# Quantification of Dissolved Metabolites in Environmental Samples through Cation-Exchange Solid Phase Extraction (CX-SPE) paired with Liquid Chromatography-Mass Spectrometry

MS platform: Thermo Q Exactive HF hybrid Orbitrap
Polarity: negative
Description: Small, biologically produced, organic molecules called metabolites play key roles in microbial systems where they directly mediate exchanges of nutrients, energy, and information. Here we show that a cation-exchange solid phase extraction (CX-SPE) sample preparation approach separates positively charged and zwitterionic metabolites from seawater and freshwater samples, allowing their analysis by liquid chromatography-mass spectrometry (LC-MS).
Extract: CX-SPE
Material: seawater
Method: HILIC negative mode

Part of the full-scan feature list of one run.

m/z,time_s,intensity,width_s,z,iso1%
82.040,661,4.6e5,21,-,-
68.013,661,3.8e5,7,-,-
229.018,664,3.9e5,9,-,-
200.986,665,7.1e5,16,1,9
172.957,671,5.3e6,192,-,-
61.987,672,2.5e6,40,-,-
232.925,672,8.5e5,178,-,-
190.991,673,5.4e5,16,-,-
94.980,674,2.6e7,675,-,-
154.947,674,2.1e6,191,-,-
95.979,674,1.4e6,659,-,-
173.957,674,5.6e5,189,-,-
174.954,674,4.0e5,193,-,-
351.042,684,1.7e6,20,1,13
145.051,692,7.5e5,14,-,-
65.013,692,6.4e5,7,-,-
68.013,692,4.0e5,15,-,-
122.035,692,3.8e5,7,-,-
165.019,694,2.8e6,12,1,8
121.029,694,1.0e6,13,1,8
91.029,722,7.1e5,25,-,-
65.013,722,4.7e5,16,-,-
120.056,722,4.2e5,24,-,-
131.036,722,4.0e5,20,-,-
61.987,730,1.9e6,34,-,-
229.018,731,1.3e6,11,1,11
111.970,733,4.0e5,11,-,-
61.001,741,3.6e5,67,-,-
131.036,746,4.3e5,8,-,-
118.040,747,3.5e5,7,-,-
116.928,757,3.7e5,5,-,-
353.150,761,4.2e6,11,1,1
352.147,761,5.5e5,11,-,-
147.029,761,4.6e5,46,-,-
389.127,761,3.9e5,9,-,-
121.043,766,8.9e6,11,1,4
77.053,766,5.4e5,11,-,-
117.018,766,4.3e5,17,1,5
171.016,767,7.0e5,12,-,-
91.029,775,6.1e5,59,-,-
116.928,786,4.1e5,5,-,-
96.959,795,3.8e5,97,-,-
103.003,796,4.5e5,16,-,-
133.013,800,2.2e6,29,-,-
165.019,803,8.1e5,49,1,11
188.939,804,3.3e5,157,-,-
116.928,808,4.3e5,5,-,-
80.964,822,7.7e5,91,-,-
122.035,826,3.4e5,7,-,-
107.035,827,1.9e6,94,1,4
131.035,827,6.0e5,8,-,-
121.051,827,5.5e5,77,1,6
118.040,827,5.4e5,8,1,4
130.040,827,4.4e5,13,-,-
157.051,827,3.5e5,39,-,-
90.009,827,3.4e5,4,-,-
61.987,831,1.6e6,11,-,-
200.986,833,4.3e5,18,-,-
228.932,843,5.5e5,159,-,-
96.976,844,4.8e5,34,-,-
162.959,845,5.0e5,176,-,-
61.987,846,1.5e6,34,-,-
95.979,847,7.5e5,4,-,-
122.967,850,3.7e5,283,-,-
222.968,860,5.8e5,16,1,7
200.986,861,2.8e7,14,1,7
99.988,861,6.0e6,14,-,-
155.988,861,2.6e6,14,1,7
100.490,863,4.5e5,16,-,-
82.029,876,4.5e5,15,-,-
118.941,876,3.8e5,10,-,-
107.986,876,3.3e5,19,-,-
288.950,879,3.6e5,18,1,15
88.987,887,5.9e6,18,1,2
138.970,889,1.1e7,11,1,2
252.915,889,4.5e5,4,-,-
96.976,891,6.0e5,60,-,-
236.938,892,4.1e5,8,-,-
118.941,893,4.2e6,16,-,-
216.909,894,2.6e6,14,-,-
79.956,894,1.1e6,13,-,-
96.959,894,1.8e8,13,1,0
97.958,894,1.5e6,11,-,-
61.001,894,4.7e5,9,-,-
195.927,894,4.5e5,11,-,-
194.927,895,2.9e7,11,1,0
122.035,895,3.3e5,8,-,-
61.001,896,6.9e5,16,-,-
61.996,896,5.2e5,19,-,-
61.987,898,1.4e6,13,-,-
174.937,900,1.3e6,14,-,-
216.981,901,2.2e6,13,1,6
252.915,901,1.0e6,5,-,-
270.926,901,3.8e5,6,-,-
61.987,907,1.2e6,10,-,-
158.934,908,3.6e5,49,-,-
61.987,911,1.3e6,14,-,-
154.947,912,4.3e5,100,-,-
172.957,920,1.1e6,115,-,-
96.976,924,4.2e5,41,-,-
82.040,925,3.7e5,233,-,-
91.029,926,9.0e5,93,1,5
92.024,926,5.9e5,11,-,-
120.056,926,5.1e5,37,-,-
90.009,926,4.4e5,4,-,-
122.035,926,4.4e5,10,1,6
105.045,926,4.0e5,39,-,-
61.987,936,1.3e6,31,-,-
200.986,947,4.0e5,4,-,-
118.941,952,4.3e5,224,1,5
122.035,955,3.7e5,29,1,6
120.056,959,4.8e5,35,-,-
61.987,960,1.1e6,12,-,-
96.976,966,3.5e5,8,-,-
61.987,972,1.2e6,18,-,-
96.976,972,3.3e5,7,-,-
135.944,977,8.1e5,80,1,4
61.987,986,1.1e6,7,-,-
91.029,995,6.1e5,6,-,-
61.987,999,1.2e6,17,-,-
91.029,1004,7.6e5,7,-,-
122.035,1004,3.8e5,24,-,-
96.976,1006,3.8e5,41,-,-
95.979,1012,5.2e5,35,-,-
80.964,1013,6.9e5,137,-,-
91.029,1016,9.4e5,24,-,-
122.035,1016,4.9e5,29,-,-
82.040,1016,4.3e5,33,-,-
105.045,1016,4.3e5,34,-,-
105.045,1023,4.0e5,8,-,-
61.987,1030,1.2e6,47,-,-
194.906,1031,2.8e6,15,-,-
117.928,1031,6.8e5,15,1,10
195.906,1031,4.0e5,15,1,12
116.928,1033,6.2e6,15,-,-
134.894,1033,7.7e5,13,-,-
122.035,1046,3.7e5,9,-,-
91.029,1051,1.0e6,54,-,-
122.035,1051,5.2e5,13,-,-
105.045,1051,4.6e5,10,-,-
105.045,1055,4.5e5,22,-,-
61.987,1058,1.2e6,6,-,-
96.976,1064,3.5e5,55,-,-
122.035,1074,4.2e5,8,1,8
61.987,1079,1.1e6,14,-,-
95.979,1080,5.2e5,112,-,-
61.987,1086,1.1e6,9,-,-
80.964,1097,5.8e5,47,-,-
61.987,1098,1.1e6,19,-,-
91.029,1104,1.2e6,19,-,-
92.024,1104,6.7e5,29,-,-
120.056,1104,6.7e5,41,1,7
136.051,1104,6.4e5,50,-,-
122.035,1104,6.4e5,21,-,-
105.045,1104,5.7e5,23,-,-
121.051,1104,5.4e5,123,1,7
130.040,1104,4.7e5,83,-,-
66.009,1104,4.2e5,5,-,-
80.964,1110,5.4e5,49,-,-
61.987,1114,1.1e6,22,-,-
91.029,1119,1.0e6,36,-,-
105.045,1124,4.1e5,13,-,-
122.035,1134,4.3e5,4,-,-
122.035,1138,4.7e5,4,-,-
162.959,1142,6.3e5,364,-,-
122.035,1142,4.1e5,4,1,9
122.967,1144,4.0e5,384,-,-
96.976,1144,3.5e5,15,-,-
61.987,1145,1.1e6,12,-,-
96.976,1150,3.4e5,29,-,-
95.979,1154,4.8e5,72,-,-
61.987,1155,1.2e6,12,-,-
91.029,1160,9.7e5,27,-,-
66.009,1160,3.9e5,6,-,-
91.029,1179,8.0e5,9,-,-
204.989,1183,4.3e5,16,2,19
80.964,1207,6.0e5,73,-,-
130.040,1208,4.8e5,61,-,-
61.001,1225,3.9e5,33,-,-
92.024,1229,7.1e5,53,-,-
122.035,1229,6.9e5,72,-,-
61.987,1237,1.1e6,7,-,-
95.979,1237,4.7e5,72,-,-
228.932,1243,6.0e5,344,-,-
188.939,1243,3.4e5,379,-,-
61.987,1247,1.2e6,8,-,-
100.985,1248,6.7e5,412,-,-
80.964,1251,5.1e5,64,-,-
61.987,1252,1.1e6,9,-,-
61.987,1259,1.1e6,7,-,-
123.055,1265,3.8e5,187,-,-
61.987,1265,1.0e6,5,-,-
61.987,1270,1.0e6,13,-,-
122.035,1276,8.0e5,33,-,-
135.944,1277,6.2e5,148,-,-
61.001,1278,3.9e5,37,-,-
106.040,1287,7.4e6,105,1,5
107.035,1287,2.7e6,70,-,-
109.040,1287,2.6e6,87,-,-
91.029,1287,1.4e6,70,-,-
